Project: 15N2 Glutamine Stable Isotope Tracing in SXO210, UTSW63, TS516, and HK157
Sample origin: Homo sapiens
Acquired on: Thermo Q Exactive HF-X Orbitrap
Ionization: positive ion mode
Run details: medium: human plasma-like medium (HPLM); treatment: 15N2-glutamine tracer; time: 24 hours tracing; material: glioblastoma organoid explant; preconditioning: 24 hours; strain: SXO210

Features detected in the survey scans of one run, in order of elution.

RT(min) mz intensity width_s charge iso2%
12.95 479.977 6.8e4 8 - -
12.95 212.077 6.2e4 20 - -
12.95 297.158 5.5e4 16 - -
12.95 314.145 5.3e4 38 - -
12.95 388.252 4.8e4 25 - -
12.95 157.097 4.4e4 21 - -
12.97 225.241 1.8e5 16 - -
12.97 665.125 1.4e5 9 - -
12.97 386.153 9.0e4 7 - -
12.97 257.149 8.8e4 55 - -
12.97 252.047 8.1e4 8 - -
12.97 239.138 7.3e4 8 - -
12.97 240.049 7.2e4 6 - -
12.97 442.021 4.1e4 7 - -
12.97 369.000 4.1e4 24 - -
12.99 70.065 9.9e4 8 - -
12.99 123.078 4.7e4 9 - -
12.99 151.096 4.7e4 37 - -
13.01 76.039 2.3e5 107 - -
13.01 324.080 1.1e5 10 - -
13.01 245.112 7.2e4 21 - -
13.01 222.054 6.7e4 33 - -
13.01 406.054 6.6e4 7 - -
13.01 158.081 6.6e4 31 - -
13.01 137.045 6.5e4 13 - -
13.01 236.072 6.3e4 12 - -
13.01 185.050 5.9e4 8 - -
13.03 331.044 3.5e5 112 - -
13.03 308.090 3.4e5 107 - -
13.03 313.142 2.0e5 113 - -
13.03 130.049 1.4e5 6 - -
13.03 175.114 9.4e4 12 - -
13.03 130.159 8.3e4 18 - -
13.03 132.065 8.0e4 16 - -
13.03 210.133 7.8e4 12 - -
13.03 188.128 4.0e4 12 - -
13.03 77.814 3.7e4 28 - -
13.04 228.195 3.6e5 113 - -
13.04 207.017 1.0e5 38 - -
13.04 193.133 1.0e5 18 - -
13.04 251.053 9.9e4 14 - -
13.04 157.080 9.1e4 38 - -
13.04 235.912 4.7e4 20 - -
13.04 150.116 4.5e4 8 - -
13.12 106.086 1.1e6 17 - -
13.12 131.081 1.6e5 96 - -
13.12 167.081 4.7e4 23 - -
13.14 252.143 5.0e4 9 - -
13.14 175.076 4.4e4 20 - -
13.16 194.084 8.0e4 8 - -
13.16 120.065 7.7e4 43 - -
13.18 300.469 4.6e4 53 - -
13.20 132.076 1.4e6 5 - -
13.20 81.070 6.8e4 12 - -
13.20 175.089 6.5e4 21 - -
13.20 118.110 6.1e4 29 - -
13.20 297.159 5.3e4 83 - -
13.20 139.988 5.0e4 13 - -
13.20 98.071 4.7e4 9 - -
13.22 194.084 1.0e5 12 - -
13.22 332.047 6.0e4 22 - -
13.22 165.065 4.3e4 24 - -
13.22 503.375 4.2e4 30 - -
13.24 206.066 5.5e4 40 - -
13.24 178.035 5.1e4 25 - -
13.24 191.164 4.3e4 14 - -
13.26 197.016 7.2e4 18 - -
13.26 382.043 6.7e4 42 - -
13.26 156.990 4.6e4 23 - -
13.26 82.065 4.4e4 6 - -
13.26 184.919 4.3e4 18 - -
13.28 156.076 9.1e5 6 - -
13.28 123.055 2.5e5 112 - -
13.28 121.065 5.9e4 61 - -
13.28 389.229 4.5e4 21 - -
13.28 398.849 4.3e4 9 - -
13.28 340.949 3.8e4 10 - -
13.30 165.050 1.3e5 97 - -
13.30 209.164 5.1e4 16 - -
13.30 76.076 4.7e4 23 - -
13.31 149.023 1.2e6 21 - -
13.31 172.116 9.6e4 14 - -
13.31 371.118 4.7e4 29 - -
13.31 449.114 4.4e4 10 - -
13.31 188.092 4.3e4 21 - -
13.31 155.106 3.9e4 15 - -
13.33 134.117 3.1e5 114 - -
13.33 247.166 2.2e5 106 - -
13.33 248.953 6.0e4 13 - -
13.33 213.093 5.9e4 20 - -
13.33 315.079 5.8e4 13 - -
13.33 100.039 5.3e4 7 - -
13.33 107.089 4.9e4 18 - -
13.33 212.070 4.2e4 29 - -
13.33 115.050 3.9e4 21 - -
13.35 239.094 3.3e5 106 - -
13.35 210.997 2.3e5 88 - -
13.35 187.037 1.3e5 10 - -
13.35 365.206 8.4e4 24 - -
13.35 142.948 7.1e4 13 - -
13.35 420.317 5.6e4 49 - -
13.35 297.099 5.4e4 28 - -
13.35 242.174 5.3e4 18 - -
13.35 185.092 5.1e4 18 - -
13.35 182.190 3.7e4 18 - -
13.37 171.112 9.6e5 5 - -
13.37 212.038 1.0e5 10 - -
13.37 92.070 9.8e4 20 - -
13.37 150.116 6.1e4 14 - -
13.37 189.015 5.8e4 36 - -
13.37 213.122 5.2e4 25 - -
13.37 263.204 4.2e4 8 - -
13.37 184.073 4.0e4 5 - -
13.39 224.127 7.0e4 20 - -
13.39 356.069 5.0e4 18 - -
13.39 75.100 4.7e4 13 - -
13.39 211.169 4.1e4 38 - -
13.41 226.179 2.2e5 74 - -
13.41 225.239 1.3e5 24 - -
13.41 313.175 1.0e5 20 - -
13.41 346.008 7.6e4 16 - -
13.41 113.107 7.3e4 73 - -
13.41 129.102 6.0e4 42 - -
13.41 126.022 5.8e4 15 - -
13.41 188.128 4.0e4 13 - -
13.41 496.867 4.0e4 20 - -
13.41 115.086 3.9e4 29 - -
13.41 139.111 3.8e4 15 - -
13.41 157.097 3.8e4 13 - -
13.43 106.086 1.4e6 21 - -
13.43 149.023 1.3e6 8 - -
13.43 156.076 1.0e6 9 - -
13.43 208.169 1.4e5 30 - -
13.43 212.153 1.1e5 12 - -
13.43 193.001 1.1e5 88 - -
13.43 118.110 6.8e4 17 - -
13.43 177.086 6.5e4 58 - -
13.43 141.065 6.1e4 23 - -
13.43 314.145 5.8e4 12 - -
13.43 249.123 5.7e4 20 - -
13.43 200.128 5.6e4 57 - -
13.43 391.283 4.9e4 30 - -
13.43 235.912 4.2e4 25 - -
13.43 297.959 4.0e4 12 - -
13.43 476.305 3.9e4 9 - -
13.45 212.100 2.4e5 22 - -
13.45 136.087 7.4e4 17 - -
13.45 347.334 5.4e4 59 - -
13.45 322.909 5.1e4 43 - -
13.45 76.076 4.6e4 13 - -
13.45 452.320 3.9e4 59 - -
13.47 213.093 6.6e4 32 - -
13.47 133.097 5.0e4 16 - -
13.49 199.038 8.9e4 35 - -
13.49 239.138 5.8e4 32 - -
13.49 208.117 4.8e4 42 - -
13.49 418.891 4.8e4 7 - -
13.49 139.988 4.7e4 29 - -
13.49 415.323 4.3e4 14 - -
13.51 297.081 1.3e5 77 - -
13.51 200.058 1.0e5 95 - -
13.51 212.086 6.3e4 5 - -
13.53 124.087 4.1e5 35 - -
13.53 212.153 1.0e5 12 - -
13.53 313.112 8.3e4 23 - -
13.53 170.096 6.7e4 20 - -
13.53 315.066 5.4e4 14 - -
13.53 162.076 5.3e4 16 - -
13.53 320.872 5.2e4 9 - -
13.53 198.185 4.8e4 38 - -
13.53 462.161 4.5e4 12 - -
13.53 134.081 4.5e4 9 - -
13.53 167.081 4.2e4 29 - -
13.53 356.068 4.1e4 7 - -
13.53 205.047 3.9e4 49 - -
13.55 171.112 1.1e6 15 - -
13.55 149.023 1.1e6 9 - -
13.55 156.076 1.1e6 28 - -
13.55 126.102 3.7e5 43 - -
13.55 113.071 2.0e5 97 - -
13.55 99.055 2.0e5 114 - -
13.55 212.037 1.4e5 31 - -
13.55 372.099 1.3e5 36 - -
13.55 414.319 1.2e5 27 - -
13.55 114.073 1.1e5 85 - -
13.55 246.206 1.0e5 15 - -
13.55 180.086 5.7e4 22 - -
13.55 212.078 4.8e4 25 - -
13.55 248.169 3.9e4 13 - -
13.55 300.200 3.8e4 20 - -
13.56 114.091 7.3e5 112 - -
13.56 89.071 1.5e5 96 - -
13.56 128.082 1.1e5 25 - -
13.56 212.087 9.2e4 16 - -
13.56 72.081 4.6e4 5 - -
13.56 75.100 4.2e4 12 - -
13.56 198.123 3.7e4 17 - -
13.58 212.100 2.8e5 30 - -
13.58 120.102 2.2e5 70 - -
13.58 172.132 1.1e5 43 - -
